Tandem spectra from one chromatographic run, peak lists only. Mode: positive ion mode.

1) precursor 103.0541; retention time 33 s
mz <- c(77.037, 85.031, 88.022, 97.027, 103.054)
ab <- c(147, 75, 214, 75, 1000)

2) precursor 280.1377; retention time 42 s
mz <- c(91.053, 91.126, 116.069, 117.072, 119.049, 119.082, 120.080, 121.050, 124.117, 134.027, 136.076, 137.080, 140.997, 147.049, 150.057, 150.972, 158.100, 162.020, 168.066, 172.955, 176.151, 187.121, 190.030, 194.981, 206.185, 211.944, 213.002, 217.115, 219.166, 220.108, 221.077, 236.002, 257.010, 263.114, 280.134)
ab <- c(88, 42, 1000, 117, 68, 61, 56, 61, 46, 59, 919, 193, 61, 73, 178, 64, 71, 59, 139, 49, 46, 64, 49, 39, 64, 46, 73, 44, 51, 83, 46, 46, 64, 42, 154)

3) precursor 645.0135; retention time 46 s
mz <- c(259.979, 271.113, 307.987, 331.161, 337.102, 355.318, 367.191, 398.875, 416.398, 427.055, 440.014, 445.376, 451.055, 456.985, 458.050, 476.817, 500.573, 523.904, 527.116, 553.099, 558.458, 560.863, 578.718, 600.923, 639.811, 645.015)
ab <- c(228, 208, 366, 198, 208, 208, 297, 158, 168, 267, 277, 208, 168, 238, 188, 178, 347, 158, 198, 238, 178, 188, 188, 218, 188, 1000)

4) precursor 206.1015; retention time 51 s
mz <- c(105.033, 115.060, 117.018, 117.058, 118.065, 119.069, 132.083, 137.054, 140.053, 142.071, 144.082, 146.060, 152.953, 159.093, 160.051, 160.075, 160.093, 162.001, 165.009, 165.107, 170.060, 181.959, 188.070, 189.071)
ab <- c(25, 58, 51, 75, 248, 69, 29, 39, 55, 35, 127, 218, 23, 147, 36, 30, 66, 29, 45, 43, 48, 36, 1000, 127)

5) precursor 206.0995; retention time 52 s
mz <- c(84.961, 115.053, 117.059, 118.065, 124.088, 128.043, 130.064, 132.085, 142.076, 143.042, 143.064, 144.039, 144.080, 145.087, 146.060, 147.065, 159.040, 159.092, 160.078, 160.096, 161.095, 164.894, 165.114, 177.111, 181.985, 187.988, 188.027, 188.071, 189.076, 190.076, 195.029, 197.008, 206.097)
ab <- c(13, 41, 24, 148, 19, 20, 38, 86, 20, 20, 13, 19, 102, 38, 437, 41, 19, 163, 16, 33, 13, 20, 13, 25, 24, 20, 25, 1000, 130, 19, 18, 13, 28)

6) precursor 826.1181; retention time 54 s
mz <- c(132.054, 144.085, 188.071, 202.980, 203.059, 205.108, 206.107, 242.927, 283.007, 308.053, 331.950, 337.215, 393.973, 429.263, 477.981, 510.926, 521.450, 535.010, 559.871, 596.986, 602.124, 605.397, 614.160, 620.986, 621.959, 622.029, 623.028, 623.135, 632.085, 647.932, 654.939, 658.202, 659.928, 718.051, 771.687, 776.419)
ab <- c(72, 92, 287, 86, 166, 135, 132, 72, 80, 72, 63, 75, 100, 69, 69, 77, 100, 66, 69, 60, 72, 66, 86, 80, 103, 1000, 123, 63, 109, 60, 77, 80, 69, 92, 72, 115)

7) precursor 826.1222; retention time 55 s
mz <- c(188.005, 188.074, 203.053, 205.099, 207.102, 210.965, 239.098, 249.059, 266.938, 298.926, 323.997, 350.937, 368.983, 377.072, 497.662, 509.896, 512.007, 515.005, 524.004, 539.475, 539.838, 540.006, 598.975, 605.420, 621.783, 622.032, 623.033, 644.021, 644.921, 659.585, 683.981, 691.595, 701.077, 718.489, 727.193, 813.659)
ab <- c(62, 123, 188, 389, 147, 56, 86, 56, 64, 80, 56, 70, 72, 78, 70, 62, 80, 86, 56, 64, 64, 64, 56, 67, 78, 1000, 201, 123, 72, 83, 67, 62, 89, 67, 72, 62)

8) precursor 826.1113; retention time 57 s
mz <- c(115.039, 138.052, 146.060, 159.092, 167.936, 174.977, 188.071, 190.052, 206.093, 236.056, 270.982, 303.069, 353.280, 375.965, 409.060, 449.813, 486.465, 501.074, 515.525, 529.982, 541.489, 542.878, 562.945, 576.935, 577.956, 586.144, 621.961, 622.026, 623.043, 626.684, 636.646, 643.999, 655.121, 673.745, 674.952, 711.359)
ab <- c(70, 61, 187, 105, 63, 65, 56, 68, 86, 54, 54, 49, 49, 49, 70, 65, 65, 51, 72, 56, 82, 51, 56, 65, 110, 61, 61, 1000, 54, 58, 61, 96, 72, 75, 75, 70)

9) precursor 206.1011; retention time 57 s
mz <- c(115.054, 117.057, 118.064, 130.065, 132.080, 143.074, 144.080, 145.085, 146.060, 147.063, 159.093, 160.092, 170.060, 188.071, 189.074, 190.071, 206.104)
ab <- c(20, 24, 59, 16, 50, 28, 79, 13, 323, 27, 70, 15, 21, 1000, 136, 11, 19)

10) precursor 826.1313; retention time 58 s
mz <- c(146.063, 147.064, 188.068, 205.068, 205.103, 228.932, 248.913, 248.985, 298.212, 331.949, 410.381, 432.964, 444.963, 477.982, 493.999, 518.172, 521.984, 550.576, 558.799, 579.885, 622.034, 623.033, 633.505, 644.023, 647.226, 664.941, 696.173, 701.227, 705.440, 728.963, 729.054, 733.982, 739.469, 771.914, 800.174, 816.035)
ab <- c(72, 107, 192, 96, 168, 65, 72, 93, 69, 65, 76, 110, 72, 93, 72, 89, 72, 82, 93, 82, 1000, 186, 107, 137, 89, 124, 110, 72, 72, 82, 93, 72, 89, 89, 76, 93)

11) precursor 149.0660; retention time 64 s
mz <- c(84.045, 97.008, 99.004, 102.969, 105.036, 113.056, 118.038, 122.018, 132.105, 138.033, 140.954)
ab <- c(569, 222, 361, 444, 1000, 347, 306, 292, 444, 389, 222)

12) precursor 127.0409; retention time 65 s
mz <- c(84.944, 84.960, 104.003, 109.033, 127.040)
ab <- c(45, 161, 58, 39, 1000)

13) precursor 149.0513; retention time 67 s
mz <- c(88.014, 99.001, 105.030, 107.022, 122.025, 147.038)
ab <- c(349, 289, 1000, 410, 410, 398)

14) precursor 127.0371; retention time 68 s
mz <- c(81.021, 84.043, 84.946, 84.959, 102.970, 103.972, 107.022, 108.047, 109.022, 110.059, 115.028, 116.964, 120.979, 127.039)
ab <- c(33, 32, 94, 331, 72, 24, 33, 25, 29, 41, 35, 22, 21, 1000)

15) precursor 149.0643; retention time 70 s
mz <- c(79.057, 84.041, 95.048, 102.972, 105.034, 130.017, 138.035, 144.983)
ab <- c(153, 112, 171, 135, 1000, 118, 171, 124)

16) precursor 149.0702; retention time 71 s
mz <- c(84.960, 88.017, 90.055, 96.998, 104.008, 105.034, 108.989, 118.058, 130.011, 135.100, 144.960)
ab <- c(187, 136, 106, 106, 152, 1000, 126, 136, 91, 172, 101)

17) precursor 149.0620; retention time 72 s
mz <- c(88.951, 98.994, 105.035, 105.065, 107.027, 116.969, 129.997, 138.034, 141.053, 149.060)
ab <- c(29, 36, 125, 29, 35, 24, 19, 52, 34, 1000)

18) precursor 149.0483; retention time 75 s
mz <- c(97.989, 98.962, 105.038, 109.064, 120.086, 130.086, 131.991, 132.009, 132.099)
ab <- c(370, 296, 1000, 346, 420, 370, 445, 445, 296)

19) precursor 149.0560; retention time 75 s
mz <- c(105.033, 121.021, 129.974, 131.971, 138.036, 146.029, 147.038)
ab <- c(1000, 500, 333, 352, 556, 444, 630)

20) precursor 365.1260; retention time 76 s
mz <- c(89.052, 125.031, 133.060, 157.131, 214.864, 217.138, 250.945, 278.005, 282.019, 289.112, 290.164, 291.042, 299.159, 318.052, 320.014, 322.935, 325.858, 326.126, 332.002, 336.938, 337.202, 343.858, 348.324, 349.196, 356.070, 363.182, 363.270)
ab <- c(500, 463, 463, 370, 685, 333, 500, 592, 444, 704, 426, 537, 389, 315, 296, 519, 592, 296, 444, 389, 1000, 556, 370, 315, 852, 370, 926)

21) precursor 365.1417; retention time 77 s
mz <- c(98.976, 102.052, 105.033, 169.107, 226.010, 241.043, 291.948, 291.985, 322.122, 334.099, 339.214, 340.965, 341.777, 352.862, 361.250)
ab <- c(816, 553, 658, 842, 737, 1000, 553, 842, 868, 658, 447, 710, 526, 658, 474)

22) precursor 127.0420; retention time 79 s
mz <- c(81.032, 82.067, 84.960, 86.059, 102.970, 108.044, 112.974)
ab <- c(92, 84, 1000, 110, 103, 84, 84)

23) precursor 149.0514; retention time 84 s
mz <- c(78.042, 84.958, 88.952, 95.047, 97.009, 99.004, 105.032, 106.037, 116.011, 117.022, 126.044, 128.019, 130.966, 138.037)
ab <- c(149, 248, 132, 198, 207, 273, 1000, 157, 297, 231, 231, 223, 157, 223)

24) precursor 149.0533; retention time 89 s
mz <- c(84.959, 99.003, 105.035, 121.075, 122.023, 130.092)
ab <- c(243, 270, 1000, 324, 351, 243)

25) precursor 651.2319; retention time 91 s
mz <- c(149.056, 175.115, 181.057, 185.039, 268.996, 300.996, 326.990, 337.107, 337.205, 338.105, 339.092, 340.110, 362.887, 381.986, 392.086, 401.013, 425.069, 430.009, 443.530, 453.077, 458.357, 460.096, 473.370, 476.378, 485.523, 489.160, 499.957, 502.522, 504.878, 523.876, 525.839, 548.773, 558.438, 586.642, 590.593, 622.502)
ab <- c(81, 39, 75, 49, 51, 73, 31, 1000, 39, 100, 51, 51, 35, 108, 79, 31, 45, 65, 59, 47, 61, 55, 35, 37, 37, 43, 33, 39, 53, 45, 39, 49, 35, 49, 37, 35)

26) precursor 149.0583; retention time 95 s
mz <- c(88.979, 99.001, 105.036, 106.038, 107.025, 118.027, 121.054, 122.019, 131.065, 137.008, 144.983, 149.059)
ab <- c(24, 57, 146, 38, 40, 28, 44, 29, 33, 56, 31, 1000)

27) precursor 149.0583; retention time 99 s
mz <- c(97.008, 98.958, 99.003, 100.002, 105.039, 122.015, 126.066, 149.059)
ab <- c(37, 41, 34, 73, 75, 36, 49, 1000)

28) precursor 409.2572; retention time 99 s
mz <- c(98.061, 126.055, 167.121, 174.041, 195.111, 215.136, 216.096, 216.139, 222.043, 227.029, 258.941, 265.168, 267.054, 267.901, 285.061, 292.151, 310.168, 312.142, 312.190, 313.161, 313.198, 313.293, 320.200, 326.995, 333.044, 339.216, 343.847, 348.060, 357.217, 359.241, 366.903, 369.895, 369.934, 407.296)
ab <- c(130, 282, 179, 70, 130, 1000, 62, 49, 65, 85, 73, 60, 67, 44, 67, 67, 96, 80, 487, 62, 109, 60, 49, 114, 44, 60, 67, 60, 65, 60, 44, 52, 93, 44)

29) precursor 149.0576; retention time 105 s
mz <- c(84.958, 88.022, 98.022, 105.033, 116.004, 122.014, 131.931, 131.978, 132.009, 132.102, 149.061)
ab <- c(27, 39, 51, 354, 29, 52, 85, 34, 30, 44, 1000)

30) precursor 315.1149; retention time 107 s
mz <- c(105.033, 109.062, 133.973, 136.924, 143.083, 145.147, 149.034, 149.060, 150.063, 151.843, 156.050, 177.003, 178.048, 195.048, 199.148, 214.987, 241.951, 248.958, 249.040, 266.932, 272.191, 282.051, 288.901, 295.035, 297.752, 309.048, 313.201)
ab <- c(102, 21, 16, 20, 14, 17, 21, 1000, 103, 26, 20, 25, 23, 31, 23, 25, 20, 16, 16, 20, 18, 13, 21, 25, 18, 20, 14)

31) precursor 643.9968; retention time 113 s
mz <- c(148.053, 180.980, 223.003, 232.006, 245.938, 260.044, 282.064, 285.877, 292.904, 328.009, 331.914, 336.196, 355.070, 366.949, 389.987, 432.163, 446.849, 453.094, 469.136, 470.575, 477.490, 495.092, 500.126, 500.950, 506.499, 507.958, 508.667, 523.481, 535.946, 539.737, 543.029, 551.169, 557.899, 566.552, 640.314, 644.004)
ab <- c(56, 72, 47, 121, 47, 51, 86, 65, 58, 77, 56, 53, 47, 72, 84, 56, 70, 63, 67, 53, 65, 47, 65, 67, 47, 74, 72, 47, 67, 47, 51, 60, 56, 56, 60, 1000)

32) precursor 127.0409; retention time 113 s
mz <- c(84.961, 88.024, 91.970, 102.973, 108.042, 108.928, 120.981, 127.040)
ab <- c(168, 52, 40, 156, 42, 102, 66, 1000)

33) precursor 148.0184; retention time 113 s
mz <- c(88.021, 104.008, 117.008, 124.016, 128.971, 133.001, 142.011)
ab <- c(1000, 788, 939, 758, 545, 758, 939)

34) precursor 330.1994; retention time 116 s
mz <- c(85.098, 86.096, 110.072, 112.080, 121.029, 121.065, 126.053, 134.016, 144.961, 145.056, 149.060, 150.064, 155.158, 156.080, 165.012, 167.117, 169.137, 173.130, 183.136, 199.855, 211.149, 250.061, 266.992, 268.923, 270.884, 273.005, 273.105, 274.090, 276.016, 285.082, 285.187, 290.117, 294.949, 313.267, 316.190, 322.780)
ab <- c(74, 85, 94, 60, 56, 45, 45, 58, 60, 85, 1000, 69, 43, 157, 89, 45, 51, 54, 56, 54, 125, 63, 81, 43, 67, 94, 58, 49, 58, 54, 87, 110, 69, 51, 47, 78)

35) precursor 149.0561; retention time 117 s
mz <- c(85.049, 99.003, 102.970, 105.032, 109.024, 124.028, 126.950, 128.015, 130.086, 132.008, 138.035, 145.990, 149.060)
ab <- c(31, 40, 27, 165, 56, 34, 40, 44, 32, 40, 50, 45, 1000)

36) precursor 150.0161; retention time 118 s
mz <- c(77.039, 89.940, 105.033, 128.027, 130.968, 132.100, 135.042, 138.034, 150.015)
ab <- c(471, 343, 1000, 386, 443, 414, 328, 457, 229)

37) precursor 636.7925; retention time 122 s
mz <- c(97.119, 126.055, 138.056, 138.089, 145.049, 168.065, 173.094, 186.075, 187.075, 201.124, 204.043, 204.088, 205.091, 227.064, 233.136, 280.169, 298.203, 311.060, 325.051, 329.991, 345.171, 348.688, 350.775, 366.145, 377.188, 393.213, 394.978, 454.982, 461.241, 493.570, 541.301, 560.185, 567.792, 587.439, 595.140, 633.299)
ab <- c(36, 184, 295, 44, 32, 135, 37, 112, 56, 32, 58, 1000, 49, 37, 67, 67, 37, 40, 49, 44, 36, 36, 32, 32, 32, 32, 50, 38, 34, 37, 36, 44, 46, 45, 38, 37)

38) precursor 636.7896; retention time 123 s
mz <- c(84.046, 102.090, 126.036, 126.054, 130.051, 136.079, 138.055, 144.062, 168.067, 169.132, 186.075, 203.059, 204.020, 204.085, 205.087, 209.039, 226.119, 230.044, 245.142, 270.905, 274.085, 341.112, 357.985, 366.160, 373.931, 408.076, 429.183, 430.875, 430.987, 449.062, 478.271, 496.054, 530.640, 541.308, 589.298, 589.331)
ab <- c(51, 40, 48, 190, 41, 58, 187, 68, 40, 55, 109, 45, 43, 1000, 89, 40, 53, 45, 65, 50, 50, 43, 55, 40, 40, 46, 53, 43, 51, 50, 41, 51, 43, 43, 43, 45)

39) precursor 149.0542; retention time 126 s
mz <- c(99.003, 105.035, 105.964, 107.947, 130.008, 131.929, 147.049)
ab <- c(587, 696, 587, 630, 544, 565, 1000)

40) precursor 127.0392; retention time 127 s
mz <- c(84.960, 102.971, 108.042, 109.040, 125.020, 127.037)
ab <- c(671, 146, 58, 39, 46, 1000)

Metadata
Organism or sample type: Homo sapiens
Instrument: impact
Extract: ethanol-water (9:1)
Method: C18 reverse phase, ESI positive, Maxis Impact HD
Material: feces
Time: day 2
Clinical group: healthy
Study: Malawi Legume Study
Repository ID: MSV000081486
